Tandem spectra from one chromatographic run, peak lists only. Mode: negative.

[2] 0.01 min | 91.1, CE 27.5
58.9 25
70.9 70
89.2 44
91.0 999

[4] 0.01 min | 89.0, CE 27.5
87.9 30
88.9 999

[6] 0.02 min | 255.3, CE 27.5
82.9 28
192.1 85
212.0 29
225.5 63
226.3 37
234.6 38
235.5 63
236.7 999
237.7 68
255.4 349

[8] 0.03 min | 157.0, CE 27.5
94.8 11
98.9 12
112.4 10
113.1 47
127.1 18
139.0 23
157.0 999

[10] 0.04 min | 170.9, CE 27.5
83.2 18
97.1 15
98.9 50
113.0 21
124.9 18
126.2 66
127.1 339
152.0 39
152.9 253
171.0 999

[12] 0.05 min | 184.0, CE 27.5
69.0 467
89.1 703
101.0 160
139.0 999
141.1 352
153.9 162
155.2 401
165.0 541
166.1 202
166.9 274

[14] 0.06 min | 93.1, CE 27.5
93.0 999

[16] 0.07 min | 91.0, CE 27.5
58.9 49
71.0 95
89.0 32
90.9 999

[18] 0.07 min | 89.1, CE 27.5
88.2 95
88.9 999

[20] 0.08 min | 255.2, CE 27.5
193.1 106
210.1 161
211.0 94
227.7 65
232.0 131
236.1 191
236.9 999
238.1 218
246.2 99
255.2 388

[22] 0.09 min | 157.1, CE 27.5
111.0 21
112.0 23
113.1 71
116.7 15
126.0 10
127.1 13
128.0 14
138.1 17
139.0 56
157.0 999

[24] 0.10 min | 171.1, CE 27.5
101.0 21
125.0 88
126.0 70
127.0 224
128.0 56
130.3 23
151.9 31
153.0 178
154.1 29
171.0 999

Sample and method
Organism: Rattus norvegicus
Acquired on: Thermo Q Exactive Orbitrap
Study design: Study of cerebral metabolite pools in rat brain after acute cocaine injection and after withdrawal following repeated cocaine, compared with controls.
Sample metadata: method: negative mode, reversed phase C18-PFP; material: brain tissue; chromatography: Reversed phase; ACE Excel 2 C18-PFP (100 x 2.1mm, 2um)
Dataset: Cocaine administration and withdrawal
